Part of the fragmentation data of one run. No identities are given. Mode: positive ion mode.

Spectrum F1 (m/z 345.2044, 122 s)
big peaks (> 33 %): 200.1218 / 214.1035 / 228.1195 / 186.1053 / 86.0655
mid-size peaks (8–33 %): 345.2013 / 343.1795 / 141.0786 / 327.1935 / 300.1119 / 311.1461 / 329.0981 / 127.0620 / 201.1102 / 328.1884 / 231.1551 / 118.0597 / 169.0762 / 183.0965 / 229.1205 / 343.1237 / 155.0952 / 132.0772 / 184.1035 / 97.9954
small peaks (≤ 8 %): 283.0876 / 241.1386 / 228.0817 / 187.0931 / 269.1352 / 168.1210 / 116.0419 / 283.0492 / 197.1094 / 253.1169 / 286.1710

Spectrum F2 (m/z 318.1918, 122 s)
big peaks (> 33 %): 159.0915 / 173.1082 / 187.0889 / 201.1065 / 86.0661
mid-size peaks (8–33 %): 114.0648 / 316.2011 / 128.0829 / 174.1103 / 160.0553 / 116.0445 / 102.0639 / 199.1623 / 132.0791
small peaks (≤ 8 %): 217.0700 / 84.0481 / 158.0587 / 272.1107 / 271.1255 / 118.0581 / 244.1493 / 316.1476 / 163.0192 / 316.1097 / 148.0528 / 300.0807 / 174.0637 / 161.0358 / 188.0914 / 193.0885 / 216.1146 / 302.1207 / 160.0990 / 182.9693 / 283.0965 / 87.0236

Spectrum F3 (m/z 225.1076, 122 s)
big peaks (> 33 %): 225.1082
mid-size peaks (8–33 %): 161.0868 / 207.0957 / 179.0973 / 153.0768 / 97.9399 / 162.0757 / 216.0609 / 166.0634 / 180.0473 / 189.0818
small peaks (≤ 8 %): 194.0403 / 147.0657 / 162.1091 / 183.0494 / 178.0739 / 184.0607 / 146.0526 / 108.0284 / 117.9555 / 141.9369 / 138.9401 / 141.9137 / 209.1274 / 213.0457 / 109.0458 / 124.0173 / 167.0594 / 184.0258 / 205.0920 / 207.0700 / 148.0885 / 202.0711 / 202.9383 / 123.0157 / 107.0235

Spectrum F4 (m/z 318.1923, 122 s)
big peaks (> 33 %): 173.1082 / 159.0907 / 201.1071 / 187.0873
mid-size peaks (8–33 %): 86.0679 / 318.1914 / 174.1101 / 202.1093 / 102.0647 / 118.0605 / 316.2002
small peaks (≤ 8 %): 87.0249 / 231.1546 / 316.1185 / 84.0497 / 132.0779 / 160.0936 / 171.1294 / 136.0515 / 199.1608 / 183.0625 / 160.0546 / 316.1442 / 228.0907 / 173.0680 / 128.0813 / 259.0941

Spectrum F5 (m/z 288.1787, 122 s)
big peaks (> 33 %): 129.0777 / 143.0956 / 157.0773 / 86.0667 / 171.0933
mid-size peaks (8–33 %): 84.0510 / 184.0542 / 243.0699 / 144.0979 / 162.0727 / 130.0642 / 158.0576 / 189.0464 / 130.0394 / 187.0597 / 118.0598 / 231.0379 / 147.0874 / 270.1049 / 223.1321 / 169.0557 / 238.0401 / 214.1004 / 217.0806 / 241.0624
small peaks (≤ 8 %): 181.0398 / 205.9290 / 236.0376 / 264.1190 / 219.1401 / 133.0609 / 191.0621 / 140.0206 / 243.1452 / 87.0715 / 202.1022

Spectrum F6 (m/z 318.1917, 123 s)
big peaks (> 33 %): 173.1096 / 201.1060 / 187.0890
mid-size peaks (8–33 %): 86.0662 / 159.0906 / 231.1528 / 174.1153 / 316.1383 / 87.0247
small peaks (≤ 8 %): 202.1076 / 118.0618 / 132.0763 / 203.0790 / 84.0494 / 120.0550 / 182.1047 / 173.9849 / 185.1457 / 249.0711 / 158.0776 / 87.0737 / 136.0502 / 147.0953 / 267.1842 / 168.0461 / 216.0882 / 163.0151 / 258.0797 / 237.0377

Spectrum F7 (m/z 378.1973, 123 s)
big peaks (> 33 %): 378.1944 / 215.1246 / 261.1063
mid-size peaks (8–33 %): 136.0514 / 233.0271 / 376.1741 / 376.1223 / 233.1087 / 247.0965 / 216.1188 / 86.0672 / 362.1193 / 216.1452 / 160.0222 / 334.1508 / 129.0829 / 200.0474 / 295.1263 / 145.0456 / 160.0506 / 359.0982 / 332.0939 / 221.0646 / 146.0390 / 200.1238 / 239.0871 / 228.1136 / 104.0270 / 217.1062 / 181.0301 / 278.1569 / 277.1118 / 116.0827 / 345.0489 / 195.0473 / 336.1766

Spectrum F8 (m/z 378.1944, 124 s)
big peaks (> 33 %): 378.1932 / 215.1212 / 136.0522
mid-size peaks (8–33 %): 200.1199 / 376.1664 / 261.1133 / 216.1260 / 86.0670 / 233.1120 / 302.0812 / 183.0939 / 280.1204 / 116.0450 / 119.0225 / 201.1041 / 228.1184 / 360.1602 / 375.1674 / 216.0868 / 129.0783 / 181.0345 / 156.0819 / 333.0788 / 314.1089 / 163.0171 / 150.0710 / 229.0805 / 262.1123 / 291.0506 / 361.1634 / 185.0456 / 259.0885 / 359.1787 / 318.1176 / 110.0437 / 120.0559

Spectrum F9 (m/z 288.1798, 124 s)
big peaks (> 33 %): 129.0771 / 157.0752 / 86.0665
mid-size peaks (8–33 %): 132.0781 / 189.1062
small peaks (≤ 8 %): 171.0948 / 150.0342 / 116.0426 / 256.1020 / 119.0212 / 143.0538 / 215.0704 / 158.0785 / 265.1235 / 105.0458 / 252.0662 / 282.1048 / 167.0634 / 120.0529 / 137.0316 / 286.1324 / 204.0628 / 257.1240 / 115.0605 / 206.9964 / 207.1125 / 230.9152 / 162.0717 / 205.0910 / 168.0609 / 210.0682 / 217.0073 / 286.1624 / 114.0308 / 184.0544

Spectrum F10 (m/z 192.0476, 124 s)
big peaks (> 33 %): 146.0374 / 192.0473
mid-size peaks (8–33 %): 128.0244 / 147.0427

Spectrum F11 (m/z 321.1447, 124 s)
big peaks (> 33 %): 321.1439 / 203.0738
mid-size peaks (8–33 %): 221.0884 / 84.0504 / 86.0661 / 319.1508 / 120.0556 / 185.0636 / 136.0502 / 304.1442
small peaks (≤ 8 %): 175.0766 / 303.1280 / 314.1357 / 168.0638 / 222.0920 / 230.0009 / 262.0919 / 302.1257 / 182.0707 / 219.0989 / 173.0704 / 308.1577 / 275.7022 / 186.0081 / 319.1180 / 257.0771 / 218.1302 / 229.0494 / 258.1323 / 183.9962 / 277.1213 / 191.0534 / 187.0876 / 194.1103 / 181.0743 / 306.0822

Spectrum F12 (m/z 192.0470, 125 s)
big peaks (> 33 %): 146.0372 / 192.0474
mid-size peaks (8–33 %): 128.0254 / 147.0409

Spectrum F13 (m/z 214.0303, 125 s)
big peaks (> 33 %): 214.0308
mid-size peaks (8–33 %): 168.0572
small peaks (≤ 8 %): 191.0673 / 166.0431 / 154.0438 / 143.9749 / 148.9745 / 141.9799 / 171.9747 / 125.9638 / 163.0350 / 195.1072 / 151.9952 / 169.0445 / 192.1086 / 157.0590 / 126.0434 / 185.1038 / 97.0361 / 202.0302 / 141.0437 / 171.0109 / 172.0594 / 212.0291 / 162.0048 / 181.0728 / 186.0677 / 191.0093 / 193.0481 / 126.0205 / 156.0553 / 159.0270 / 111.9795 / 146.0746 / 121.0015 / 162.0584

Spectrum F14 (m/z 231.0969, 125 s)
big peaks (> 33 %): 158.0753 / 231.0967 / 214.0693 / 188.0522
mid-size peaks (8–33 %): 168.0595 / 220.0258 / 159.0797 / 130.0387 / 146.0373 / 143.0491
small peaks (≤ 8 %): 144.0563 / 183.9877 / 215.0722 / 169.0665 / 154.0433 / 167.0502 / 157.0669 / 192.0547 / 185.0857 / 213.0706 / 187.0582 / 201.9990 / 186.0823 / 208.9932 / 170.0698 / 156.0537 / 189.0475 / 160.0539 / 213.0381

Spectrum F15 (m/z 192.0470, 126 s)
big peaks (> 33 %): 146.0373 / 192.0471
mid-size peaks (8–33 %): 128.0243
small peaks (≤ 8 %): 147.0395

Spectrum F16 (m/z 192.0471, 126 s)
big peaks (> 33 %): 146.0372 / 192.0473
mid-size peaks (8–33 %): 128.0245
small peaks (≤ 8 %): 147.0417

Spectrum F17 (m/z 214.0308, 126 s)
big peaks (> 33 %): 214.0320
mid-size peaks (8–33 %): 168.0613 / 125.9620
small peaks (≤ 8 %): 150.0754 / 84.9301 / 149.0254 / 205.0531 / 143.9725 / 206.0464 / 113.0563 / 181.0214 / 190.1055 / 191.0084 / 191.0674 / 142.0541 / 179.0432 / 102.0270 / 126.9686 / 115.0232 / 85.0041 / 179.0291 / 122.0381 / 210.0741 / 110.9508 / 123.0550 / 202.0255 / 138.0667 / 127.0999 / 169.0491 / 83.0417 / 154.0416 / 202.0767

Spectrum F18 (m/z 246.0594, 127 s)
big peaks (> 33 %): 246.0602
mid-size peaks (8–33 %): 228.0875 / 169.0654 / 227.0691 / 172.0902 / 224.0984 / 124.0617 / 129.0778 / 210.0665 / 167.0529 / 86.0656 / 156.0666
small peaks (≤ 8 %): 215.0367 / 98.9477 / 216.1384 / 214.1032 / 139.0142 / 221.1382 / 241.1302 / 230.0951 / 184.0689 / 95.0197 / 191.0486 / 131.0435 / 146.0964 / 172.0565 / 183.1008 / 200.0227 / 204.1175 / 83.0277 / 130.0791 / 201.0208 / 213.8434 / 224.1370 / 239.0883 / 203.0986

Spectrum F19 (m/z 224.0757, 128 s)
big peaks (> 33 %): 182.0625 / 164.0497 / 224.0764 / 122.0337
mid-size peaks (8–33 %): 165.0513
small peaks (≤ 8 %): 178.0688 / 139.0613 / 206.0661 / 123.0378 / 146.0374 / 183.0651 / 101.0300 / 189.0814 / 180.0814 / 190.0197 / 120.0549 / 144.0561 / 206.0429 / 86.0653 / 152.0891 / 132.0791 / 116.9638 / 143.9377 / 122.0695 / 164.0180 / 128.0264 / 155.0501 / 164.0803 / 100.9621 / 168.0908 / 178.1170 / 194.0981 / 204.9825

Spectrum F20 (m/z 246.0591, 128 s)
big peaks (> 33 %): 227.0693 / 246.0613 / 228.0821
mid-size peaks (8–33 %): 86.0653 / 182.0767 / 229.0653 / 129.0766 / 182.0469 / 209.0585 / 110.9454 / 166.0508 / 162.0323 / 133.0313 / 97.0102 / 112.0865 / 124.0579 / 213.0382
small peaks (≤ 8 %): 148.9974 / 214.0334 / 84.0242 / 84.0505 / 179.0238 / 186.0212 / 199.0676 / 134.0789 / 147.0584 / 180.9116 / 186.9661 / 139.9503 / 220.1275

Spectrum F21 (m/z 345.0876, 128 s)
big peaks (> 33 %): 123.0184 / 201.1047 / 163.0181 / 223.0422 / 187.0883 / 129.0774 / 343.1755
mid-size peaks (8–33 %): 139.0155 / 86.0650 / 165.0370 / 229.1014 / 327.0720 / 226.0980 / 129.0400 / 141.0802 / 215.0891 / 197.0737 / 283.0486 / 235.0905 / 231.0934 / 287.1423 / 337.1669 / 180.0823 / 212.0747 / 343.0735 / 130.0254 / 226.1273 / 236.0994 / 327.1896 / 84.0128 / 267.0558 / 328.1078 / 142.0585 / 166.0666 / 187.1242 / 328.1773

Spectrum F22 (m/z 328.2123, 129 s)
big peaks (> 33 %): 215.1224 / 328.2120 / 229.1390 / 210.0969
mid-size peaks (8–33 %): 192.0842 / 197.1127 / 86.0660 / 196.0920 / 120.0564 / 309.1693 / 136.0525 / 100.0472 / 130.0636 / 151.0655 / 209.0211 / 128.0439 / 169.1091 / 175.0938 / 228.0847 / 311.0916 / 190.1033 / 163.0172 / 183.1333 / 132.0772 / 146.0739 / 204.1125 / 84.0499 / 137.0711 / 164.0851 / 129.0792 / 213.0739 / 110.0313 / 216.1298 / 264.1754 / 182.0737 / 238.0935

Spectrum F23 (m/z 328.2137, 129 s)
big peaks (> 33 %): 215.1219 / 328.2112 / 229.1407 / 129.0790 / 86.0661
mid-size peaks (8–33 %): 210.0934 / 136.0510 / 116.0430 / 216.1266 / 192.0806 / 164.0841 / 211.0936 / 211.1233 / 193.0865 / 326.1588 / 309.1688 / 310.1299 / 117.0461 / 84.0447 / 214.1009 / 254.0684 / 180.0443 / 240.1097 / 268.0827 / 227.1197 / 227.0515 / 286.1705 / 169.1135 / 230.1444 / 134.0355 / 183.1302 / 165.0320 / 230.0616 / 163.0552 / 209.0711 / 308.1453

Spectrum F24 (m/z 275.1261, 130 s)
big peaks (> 33 %): 275.1293
mid-size peaks (8–33 %): 86.0685 / 146.0902 / 120.0522 / 84.0511 / 84.0132 / 213.0609 / 148.0527 / 172.0533 / 132.0540 / 199.0082 / 185.0418 / 254.1245 / 175.0638
small peaks (≤ 8 %): 212.1438 / 229.0937 / 130.0421 / 207.0333 / 87.0718 / 269.1181 / 212.0519 / 259.0996 / 192.9956 / 206.0523 / 170.0386 / 202.9915 / 269.0868 / 254.1513 / 133.0425 / 140.9992 / 151.0529 / 204.0848 / 232.0819 / 215.0565 / 87.0116 / 134.0739

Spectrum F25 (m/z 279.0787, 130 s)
big peaks (> 33 %): 279.0779
mid-size peaks (8–33 %): 124.0621 / 155.9892 / 204.0267 / 186.0143 / 108.0170 / 92.0200
small peaks (≤ 8 %): 213.0964 / 205.0298 / 156.9943 / 122.0447 / 109.0201 / 187.0196 / 136.0507 / 81.0033 / 93.0244 / 157.9825 / 214.0970 / 188.0125 / 206.0222 / 125.0683 / 95.0311 / 120.0299 / 205.0663 / 258.1206 / 107.0440 / 233.1103 / 167.0869 / 235.0319 / 86.0676 / 120.0556 / 215.0650

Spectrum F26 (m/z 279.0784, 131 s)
big peaks (> 33 %): 279.0785
mid-size peaks (8–33 %): 124.0618 / 155.9894 / 204.0265 / 186.0139
small peaks (≤ 8 %): 108.0172 / 92.0203 / 213.0968 / 125.0651 / 205.0291 / 156.9932 / 187.0165 / 214.0979 / 94.0374 / 122.0459 / 123.0536 / 93.0251

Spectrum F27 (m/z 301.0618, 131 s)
big peaks (> 33 %): 301.0613
small peaks (≤ 8 %): 203.1235 / 226.0077 / 86.0658 / 173.1137 / 119.0598 / 188.0545 / 299.0904 / 201.1073 / 159.0684 / 146.0384 / 171.0902 / 136.0522 / 299.1839 / 231.0807 / 284.0746 / 129.0757 / 132.0758 / 209.1016 / 161.1097 / 282.1444 / 145.0780 / 133.0401 / 147.0914 / 120.0583 / 221.0380 / 268.0421 / 170.0386 / 182.0868 / 258.0654 / 279.1216 / 112.0696 / 212.1074 / 114.0185 / 228.0818 / 146.0727

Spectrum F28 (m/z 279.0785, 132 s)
big peaks (> 33 %): 279.0788
mid-size peaks (8–33 %): 124.0618 / 186.0141 / 155.9899 / 204.0269
small peaks (≤ 8 %): 108.0176 / 92.0202 / 213.0966 / 125.0661 / 156.9928 / 187.0165 / 205.0285 / 122.0458 / 123.0530 / 206.0237 / 109.0195 / 157.9835 / 214.0978

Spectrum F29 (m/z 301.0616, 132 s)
big peaks (> 33 %): 301.0625
small peaks (≤ 8 %): 86.0663 / 171.1035 / 159.0757 / 175.0897 / 299.1531 / 226.0085 / 203.1196 / 279.0884 / 198.0556 / 285.0899 / 188.0562 / 282.1269 / 169.0524 / 235.1350 / 254.1334 / 168.0833 / 187.1318 / 197.1106 / 299.1310 / 168.0576 / 143.0959 / 84.0486 / 202.0865 / 140.9978 / 182.0860 / 207.0479 / 147.0961 / 228.0856 / 240.0783 / 157.0756 / 257.0571 / 230.0603 / 275.0931 / 118.0381 / 282.0883

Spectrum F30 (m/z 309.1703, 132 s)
big peaks (> 33 %): 309.1700
mid-size peaks (8–33 %): 209.1120
small peaks (≤ 8 %): 307.1530 / 120.0545 / 86.0674 / 147.0686 / 191.0996 / 101.0307 / 129.0781 / 116.0431 / 83.0173 / 210.1160 / 134.0367 / 191.0527 / 110.0434 / 241.0862 / 266.1848 / 262.1473 / 121.0484 / 139.0150 / 109.0457 / 203.0603 / 176.9904 / 196.0766 / 246.0600 / 217.0703 / 274.1040 / 127.0097 / 221.0634 / 242.0919 / 291.1561 / 210.1478 / 292.0823 / 300.1491 / 212.1115 / 145.0823

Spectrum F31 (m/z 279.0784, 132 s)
big peaks (> 33 %): 279.0790
mid-size peaks (8–33 %): 124.0617 / 204.0259 / 186.0143 / 155.9902
small peaks (≤ 8 %): 108.0168 / 92.0203 / 213.0975 / 187.0159 / 205.0296 / 125.0650 / 156.9920 / 122.0469 / 157.9850

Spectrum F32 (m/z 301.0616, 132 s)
big peaks (> 33 %): 301.0624
mid-size peaks (8–33 %): 86.0666
small peaks (≤ 8 %): 284.0832 / 299.1769 / 142.0641 / 84.0515 / 254.0204 / 201.1081 / 130.0621 / 129.0853 / 188.0570 / 299.1418 / 145.0338 / 90.0284 / 171.1029 / 226.0130 / 107.0200 / 183.0797 / 184.9788 / 259.0299 / 181.0709 / 81.0032 / 281.1003 / 174.0434 / 136.0530 / 158.0414 / 115.0565 / 146.0477 / 120.0525 / 168.0205 / 166.0348 / 170.0489 / 214.0705 / 286.1422 / 287.1312 / 118.0583

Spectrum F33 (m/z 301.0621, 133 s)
big peaks (> 33 %): 301.0627
small peaks (≤ 8 %): 129.0772 / 120.0557 / 134.0354 / 299.1837 / 84.0492 / 242.0671 / 299.1296 / 110.0484 / 159.0702 / 255.0108 / 86.0656 / 174.0440 / 123.0189 / 157.0577 / 299.0915 / 227.0978 / 142.0618 / 81.0037 / 263.1022 / 219.1213 / 226.0972 / 280.0080 / 137.8952 / 201.1037 / 256.0849 / 283.1759 / 185.1451 / 293.0545 / 117.0337 / 240.0947 / 263.7422 / 228.0838 / 90.0254 / 148.9884 / 183.0378

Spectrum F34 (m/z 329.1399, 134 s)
big peaks (> 33 %): 136.0520
mid-size peaks (8–33 %): 329.1391 / 215.1223 / 169.1123 / 120.0549
small peaks (≤ 8 %): 119.0238 / 137.0555 / 327.1229 / 166.0647 / 197.1111 / 229.1363 / 327.1831 / 86.0664 / 91.0273 / 129.0781 / 116.0433 / 312.1029 / 211.1294 / 283.1302

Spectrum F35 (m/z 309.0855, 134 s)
big peaks (> 33 %): 139.0157 / 181.0303 / 307.1556
mid-size peaks (8–33 %): 163.0177 / 120.0547 / 129.0296 / 86.0677 / 265.1562 / 140.0198 / 116.0443 / 182.0319 / 307.0744 / 209.1098 / 267.1074 / 309.0850 / 136.0508 / 175.1004 / 210.0991 / 110.0436 / 163.0578 / 161.0520 / 152.0477
small peaks (≤ 8 %): 194.0674 / 195.0658 / 205.0716 / 307.1966 / 285.1354 / 307.2181 / 84.0504 / 271.7826 / 245.0641 / 264.0908 / 287.0879 / 290.0992 / 127.0156 / 134.0344

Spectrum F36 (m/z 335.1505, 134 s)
big peaks (> 33 %): 335.1505
mid-size peaks (8–33 %): 235.0919
small peaks (≤ 8 %): 135.0306 / 236.0948 / 333.1563 / 86.0649 / 84.0515 / 188.0929 / 235.1431 / 238.1093 / 202.1109 / 104.0224 / 166.1029 / 176.0642 / 164.0561 / 101.0300 / 315.1776 / 187.1153 / 219.0423 / 227.0881 / 144.0797 / 157.0771 / 203.0559 / 200.0278 / 320.1063 / 237.1090 / 319.1243 / 134.0712 / 116.0434 / 175.0677 / 167.0682 / 209.0655 / 324.6722 / 120.0357 / 276.0787 / 136.0466

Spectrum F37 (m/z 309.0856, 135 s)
big peaks (> 33 %): 181.0300 / 139.0163 / 307.1518
mid-size peaks (8–33 %): 116.0446 / 309.0876 / 84.0495 / 307.1920 / 120.0572 / 129.0278 / 291.0809 / 86.0668 / 140.0230 / 244.0900 / 182.0360 / 129.0769 / 210.0549 / 307.1164 / 134.0341 / 232.1279 / 111.0173 / 264.1119 / 200.0896 / 267.1391 / 253.1310 / 209.1216 / 96.0178 / 291.1176 / 190.0694 / 292.0896 / 185.0356 / 222.1402 / 258.1002
small peaks (≤ 8 %): 130.0895 / 269.1144 / 293.1472 / 115.0589

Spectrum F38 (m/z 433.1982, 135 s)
big peaks (> 33 %): 433.1981
small peaks (≤ 8 %): 110.0463 / 431.1790 / 197.1152 / 231.1552 / 156.0554 / 415.1362 / 214.0676 / 86.0652 / 338.1173 / 219.1153 / 314.1584 / 354.1658 / 371.1413 / 431.2085 / 302.1013 / 173.0699 / 414.1712 / 418.1837 / 300.1389 / 413.2449 / 224.0889 / 213.1423 / 219.0682 / 416.1661 / 220.0799 / 413.1781 / 214.1191 / 370.0746 / 287.1273 / 355.1354 / 227.1022 / 243.1245 / 277.1183 / 356.1017 / 191.0619

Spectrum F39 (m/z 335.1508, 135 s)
big peaks (> 33 %): 335.1493
mid-size peaks (8–33 %): 235.0918 / 135.0320 / 236.0993 / 333.1643
small peaks (≤ 8 %): 315.1200 / 120.0540 / 143.0912 / 333.1324 / 84.0491 / 263.0901 / 242.0719 / 298.0778 / 237.1017 / 258.0936 / 333.0455 / 129.0383 / 261.1228 / 266.1754 / 175.0568 / 161.0655 / 86.0687 / 189.0813 / 299.0919 / 318.1700 / 147.0241 / 102.0287 / 233.0744 / 117.0299 / 191.0644 / 114.0335 / 243.1336 / 155.0599 / 333.0750 / 140.0472 / 84.0105

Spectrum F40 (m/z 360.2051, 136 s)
big peaks (> 33 %): 229.1046 / 360.1998 / 201.1051 / 132.0759
mid-size peaks (8–33 %): 86.0683 / 358.1669 / 213.1426 / 120.0532 / 197.1119 / 84.0130 / 261.1361 / 245.1143 / 243.1181 / 189.1078 / 309.1567 / 240.0815 / 84.0474 / 185.1500 / 285.1083 / 313.1457 / 116.0478 / 102.0270 / 244.1477 / 129.0809 / 163.0151 / 257.1217 / 312.1110 / 342.1212 / 301.1313 / 167.0961 / 179.0509 / 275.1016
small peaks (≤ 8 %): 326.1116 / 358.2215 / 163.0603 / 231.1521

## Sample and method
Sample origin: Homo sapiens
Mass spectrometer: maXis
Run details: material: feces on swab; treatment: storage in 95% ethanol
Project: 20200205 FecalKit LCMS Evaluation
